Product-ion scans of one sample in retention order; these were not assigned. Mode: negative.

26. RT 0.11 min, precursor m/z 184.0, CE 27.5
strong (>30%): 89.0 139.1 165.1
medium (5-30%): 57.1 100.9 109.1 125.0 139.9 141.1 153.2 153.8 155.0 157.2 166.2

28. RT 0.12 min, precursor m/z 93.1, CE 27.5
strong (>30%): 92.9

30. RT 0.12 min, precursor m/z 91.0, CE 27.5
strong (>30%): 90.9
medium (5-30%): 58.9
weak (<5%): 71.0 89.0

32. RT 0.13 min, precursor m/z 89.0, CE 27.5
strong (>30%): 88.9

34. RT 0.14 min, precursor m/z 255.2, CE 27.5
strong (>30%): 237.0
medium (5-30%): 233.0 236.0 238.0 255.1

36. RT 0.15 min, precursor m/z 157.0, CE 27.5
strong (>30%): 157.0
medium (5-30%): 113.0
weak (<5%): 71.1 97.8 101.2 110.9 117.1 124.1 139.1

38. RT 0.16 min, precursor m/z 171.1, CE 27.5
strong (>30%): 171.0
medium (5-30%): 127.1 152.1 153.0
weak (<5%): 113.0 125.1 126.0 128.0 137.8

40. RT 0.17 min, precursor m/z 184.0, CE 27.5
strong (>30%): 88.9 139.1 155.0 164.9 166.5
medium (5-30%): 56.9 63.9 109.0 112.8 138.4 140.1 141.1 156.0 168.0

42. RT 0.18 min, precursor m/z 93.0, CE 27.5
strong (>30%): 93.0

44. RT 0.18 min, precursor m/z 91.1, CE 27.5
strong (>30%): 91.0
weak (<5%): 59.0 71.0 88.9

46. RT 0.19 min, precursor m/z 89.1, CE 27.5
strong (>30%): 89.0
weak (<5%): 87.9

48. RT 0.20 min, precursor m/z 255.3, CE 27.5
strong (>30%): 236.8 255.0
medium (5-30%): 210.7 225.9 233.4 237.9 245.3 246.1 247.0
weak (<5%): 235.8

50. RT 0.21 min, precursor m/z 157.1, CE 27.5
strong (>30%): 157.0
weak (<5%): 57.0 95.0 97.0 99.0 101.0 108.1 110.9 113.0 114.0 117.0 126.9 128.1 139.1

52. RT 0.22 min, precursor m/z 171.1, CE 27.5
strong (>30%): 127.0 171.0
medium (5-30%): 152.4 153.1 154.1
weak (<5%): 78.8 113.0 115.0 125.1 141.1 149.7

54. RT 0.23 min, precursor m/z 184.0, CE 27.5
strong (>30%): 89.0 139.1
medium (5-30%): 69.0 94.1 97.0 101.1 115.0 125.1 140.1 141.0 155.1 164.9 166.9
weak (<5%): 102.0

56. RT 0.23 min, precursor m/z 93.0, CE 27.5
strong (>30%): 93.0

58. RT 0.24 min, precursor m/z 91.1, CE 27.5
strong (>30%): 91.0
medium (5-30%): 70.9
weak (<5%): 59.0 89.0

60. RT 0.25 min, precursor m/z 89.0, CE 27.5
strong (>30%): 88.9

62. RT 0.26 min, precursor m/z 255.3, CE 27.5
strong (>30%): 236.9 255.1
medium (5-30%): 156.9 211.0 235.7 246.2 246.9
weak (<5%): 227.2

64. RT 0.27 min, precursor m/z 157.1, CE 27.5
strong (>30%): 157.0
medium (5-30%): 113.1 139.0
weak (<5%): 71.0 83.1 98.6 101.0 111.1 127.1

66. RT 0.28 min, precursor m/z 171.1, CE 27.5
strong (>30%): 171.1
medium (5-30%): 125.0 127.0 128.0 142.9 151.9 153.1 154.1
weak (<5%): 74.8 99.0 107.0 111.1 126.0 163.0

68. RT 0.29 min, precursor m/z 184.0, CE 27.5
strong (>30%): 89.0 139.1 165.0 165.8
medium (5-30%): 93.0 97.0 101.1 109.1 112.9 119.3 120.8 126.1 140.9 153.0

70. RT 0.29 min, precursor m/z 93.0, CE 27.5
strong (>30%): 93.0
weak (<5%): 58.9

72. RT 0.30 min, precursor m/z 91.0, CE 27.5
strong (>30%): 90.9
weak (<5%): 59.0 71.0 89.0

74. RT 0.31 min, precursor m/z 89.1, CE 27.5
strong (>30%): 89.0
medium (5-30%): 88.1

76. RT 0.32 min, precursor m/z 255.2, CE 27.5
strong (>30%): 237.0 255.1
medium (5-30%): 183.1 211.0 235.9 237.9 245.5
weak (<5%): 156.1

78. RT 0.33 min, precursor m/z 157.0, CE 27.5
strong (>30%): 157.2
medium (5-30%): 113.1
weak (<5%): 111.8 138.0 139.1

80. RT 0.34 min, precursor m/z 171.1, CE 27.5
strong (>30%): 171.1
medium (5-30%): 125.1 127.0 153.1
weak (<5%): 59.0 95.1 97.0 98.0 99.1 113.0 114.0 125.9 138.2 152.1

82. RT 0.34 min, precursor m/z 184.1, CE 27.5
strong (>30%): 89.0 125.2 139.1 165.0
medium (5-30%): 69.0 96.9 100.9 110.9 120.3 141.0 155.2 156.1 165.9 166.9

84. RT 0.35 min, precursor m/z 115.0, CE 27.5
strong (>30%): 115.0
weak (<5%): 70.9 97.0

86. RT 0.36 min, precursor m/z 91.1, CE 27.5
strong (>30%): 90.9
medium (5-30%): 71.0
weak (<5%): 58.9 88.9

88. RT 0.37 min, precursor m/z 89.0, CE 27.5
strong (>30%): 89.0
weak (<5%): 88.0

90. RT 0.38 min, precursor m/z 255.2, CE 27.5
strong (>30%): 236.8 255.1
medium (5-30%): 192.1 199.2 211.1 225.1 234.3 236.1 238.1

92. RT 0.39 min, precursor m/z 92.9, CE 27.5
strong (>30%): 92.9

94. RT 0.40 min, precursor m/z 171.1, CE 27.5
strong (>30%): 127.1 171.1
medium (5-30%): 125.1 126.0 128.0 153.0 154.1
weak (<5%): 109.1 115.1 138.0 141.8 151.1 152.1

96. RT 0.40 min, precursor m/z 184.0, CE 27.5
strong (>30%): 89.0 139.0 165.0
medium (5-30%): 69.1 83.1 92.9 109.0 113.5 140.0 157.0 166.1 167.0 168.0 175.9

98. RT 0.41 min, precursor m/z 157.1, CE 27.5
strong (>30%): 157.1
medium (5-30%): 113.1 139.0
weak (<5%): 70.9 87.0 97.0 100.9 111.1 112.1 114.1 117.0 138.0

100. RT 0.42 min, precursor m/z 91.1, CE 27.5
strong (>30%): 91.0
medium (5-30%): 71.0
weak (<5%): 58.9 89.0

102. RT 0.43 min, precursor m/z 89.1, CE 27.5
strong (>30%): 88.9
medium (5-30%): 87.9

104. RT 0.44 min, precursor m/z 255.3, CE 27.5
strong (>30%): 236.9 255.2
medium (5-30%): 193.2 211.0 231.9 236.2 237.9
weak (<5%): 208.9 246.4

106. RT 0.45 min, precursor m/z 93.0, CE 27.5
strong (>30%): 92.9

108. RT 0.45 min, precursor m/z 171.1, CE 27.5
strong (>30%): 171.0
medium (5-30%): 125.1 127.0 151.9 153.1
weak (<5%): 98.0 99.2 112.0 115.0 126.0 128.1 143.1 150.8 155.3

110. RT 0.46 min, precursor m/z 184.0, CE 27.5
strong (>30%): 89.1 138.9 140.0 140.9 165.0 167.2
medium (5-30%): 57.1 68.9 109.0 109.7 124.9 156.9 161.9 166.1

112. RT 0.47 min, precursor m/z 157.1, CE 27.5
strong (>30%): 157.1
medium (5-30%): 112.7 139.0
weak (<5%): 91.0 97.0 101.0 102.0 111.1 125.1 126.8 128.0 138.0

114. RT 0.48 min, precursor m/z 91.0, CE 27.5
strong (>30%): 90.9
weak (<5%): 59.0 71.0 89.0

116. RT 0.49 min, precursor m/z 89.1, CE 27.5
strong (>30%): 88.9
medium (5-30%): 88.2

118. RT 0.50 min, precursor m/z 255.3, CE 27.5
strong (>30%): 237.0 255.2
medium (5-30%): 211.1 226.0 236.0 237.9 245.0 246.0 247.0
weak (<5%): 193.2 210.2

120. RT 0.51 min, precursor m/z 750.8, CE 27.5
strong (>30%): 692.6 705.9 706.8 731.8 733.0
medium (5-30%): 572.7 632.9 719.2 732.4
weak (<5%): 355.4

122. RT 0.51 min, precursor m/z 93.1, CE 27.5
strong (>30%): 93.1
weak (<5%): 92.0

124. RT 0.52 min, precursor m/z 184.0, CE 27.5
strong (>30%): 89.0 139.0 164.9
medium (5-30%): 56.9 68.9 97.2 101.0 125.0 140.0 141.1 141.9 153.9 155.1 168.2

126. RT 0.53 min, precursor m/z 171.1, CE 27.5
strong (>30%): 127.0 171.0
medium (5-30%): 125.1 128.1 153.1
weak (<5%): 82.1 87.0 107.9 112.9 125.8 151.7

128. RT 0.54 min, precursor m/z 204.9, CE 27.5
strong (>30%): 124.9 187.0
medium (5-30%): 161.1

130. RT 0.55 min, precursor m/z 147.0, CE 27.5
strong (>30%): 128.9
weak (<5%): 127.9

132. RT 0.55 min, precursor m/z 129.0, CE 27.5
strong (>30%): 101.0 128.9
medium (5-30%): 85.0

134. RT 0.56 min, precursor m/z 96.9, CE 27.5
strong (>30%): 97.0
weak (<5%): 79.0

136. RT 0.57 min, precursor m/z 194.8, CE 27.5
strong (>30%): 176.9
weak (<5%): 96.9

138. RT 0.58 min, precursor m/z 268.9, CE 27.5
strong (>30%): 170.9

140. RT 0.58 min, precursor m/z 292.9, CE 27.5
strong (>30%): 195.0

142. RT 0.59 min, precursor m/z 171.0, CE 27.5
strong (>30%): 78.9

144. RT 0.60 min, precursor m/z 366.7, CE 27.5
strong (>30%): 269.0

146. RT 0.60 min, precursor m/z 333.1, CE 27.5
strong (>30%): 152.9 240.9

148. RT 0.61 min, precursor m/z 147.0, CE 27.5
strong (>30%): 128.0
medium (5-30%): 129.0 147.0

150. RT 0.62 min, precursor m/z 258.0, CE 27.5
strong (>30%): 170.9
medium (5-30%): 239.1

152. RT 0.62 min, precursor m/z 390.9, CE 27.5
strong (>30%): 195.1
medium (5-30%): 333.1

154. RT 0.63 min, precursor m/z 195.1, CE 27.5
strong (>30%): 129.0
medium (5-30%): 158.9 177.0
weak (<5%): 99.0

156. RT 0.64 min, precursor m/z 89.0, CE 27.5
strong (>30%): 89.0
medium (5-30%): 88.1

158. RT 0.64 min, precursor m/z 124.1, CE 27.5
strong (>30%): 124.0

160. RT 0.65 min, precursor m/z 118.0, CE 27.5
strong (>30%): 118.0
medium (5-30%): 74.0
weak (<5%): 73.0

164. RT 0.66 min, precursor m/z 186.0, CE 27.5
strong (>30%): 124.1 147.0 148.1 165.8 167.0 168.1
medium (5-30%): 91.1 92.1 93.0 116.0 118.0 121.9 123.0 145.9

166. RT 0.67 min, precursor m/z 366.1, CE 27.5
strong (>30%): 179.0
medium (5-30%): 161.0 185.0 186.1 276.1
weak (<5%): 143.0 180.0 183.9

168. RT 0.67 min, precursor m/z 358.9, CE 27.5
strong (>30%): 221.0 238.9 272.9 273.8
medium (5-30%): 172.5 179.0 211.1 242.1 275.0 288.8 297.1 313.9 315.1 341.0

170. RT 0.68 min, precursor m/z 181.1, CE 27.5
strong (>30%): 88.9 101.0 118.8 163.0
medium (5-30%): 70.9 73.0 112.9 114.9 130.9 142.9 143.9 149.0 160.9 161.9

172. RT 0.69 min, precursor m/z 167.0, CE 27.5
strong (>30%): 124.0 166.9

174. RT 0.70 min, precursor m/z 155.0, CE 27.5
strong (>30%): 109.0 155.0
medium (5-30%): 136.1 137.1

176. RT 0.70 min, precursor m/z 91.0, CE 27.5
strong (>30%): 91.1
weak (<5%): 59.0 71.1 89.1

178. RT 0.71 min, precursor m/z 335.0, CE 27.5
strong (>30%): 166.9

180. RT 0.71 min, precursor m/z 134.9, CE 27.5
strong (>30%): 91.1
medium (5-30%): 135.1

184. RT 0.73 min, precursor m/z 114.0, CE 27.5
strong (>30%): 114.1

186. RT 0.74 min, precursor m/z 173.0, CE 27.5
strong (>30%): 131.0
medium (5-30%): 156.0

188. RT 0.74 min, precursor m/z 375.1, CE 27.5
strong (>30%): 154.1

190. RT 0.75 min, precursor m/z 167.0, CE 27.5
strong (>30%): 124.0 167.0
medium (5-30%): 107.0
weak (<5%): 102.1 125.0

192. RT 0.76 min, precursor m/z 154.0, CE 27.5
strong (>30%): 153.9
medium (5-30%): 136.0 137.0
weak (<5%): 93.0 109.0 110.0 117.9

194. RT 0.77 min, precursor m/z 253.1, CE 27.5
strong (>30%): 101.0 118.9 143.0 161.0 178.9
medium (5-30%): 86.9 88.9 91.0 113.0 131.0 149.0 150.9
weak (<5%): 160.3

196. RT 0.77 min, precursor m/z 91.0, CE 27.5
strong (>30%): 90.9
medium (5-30%): 71.1
weak (<5%): 59.0 89.0

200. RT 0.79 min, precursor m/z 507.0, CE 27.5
strong (>30%): 253.1

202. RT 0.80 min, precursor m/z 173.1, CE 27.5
strong (>30%): 131.0
medium (5-30%): 173.0
weak (<5%): 155.0

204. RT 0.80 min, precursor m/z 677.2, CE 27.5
strong (>30%): 341.0 503.1
medium (5-30%): 424.9

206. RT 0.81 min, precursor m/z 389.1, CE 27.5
strong (>30%): 164.8 285.1 372.0
medium (5-30%): 328.0

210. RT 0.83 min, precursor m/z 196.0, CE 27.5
strong (>30%): 134.0 154.0
medium (5-30%): 110.0 128.9 177.9
weak (<5%): 152.0

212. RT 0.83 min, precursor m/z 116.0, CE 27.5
strong (>30%): 116.1

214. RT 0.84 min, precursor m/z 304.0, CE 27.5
strong (>30%): 110.0
medium (5-30%): 206.0 224.0
weak (<5%): 176.0 193.0

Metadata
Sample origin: Rattus norvegicus
Mass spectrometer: Thermo Q Exactive Orbitrap
Material: brain tissue
Method: negative mode, reversed phase C18-PFP
Run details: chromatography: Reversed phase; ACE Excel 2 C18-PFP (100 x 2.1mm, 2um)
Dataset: Cocaine administration and withdrawal
Repository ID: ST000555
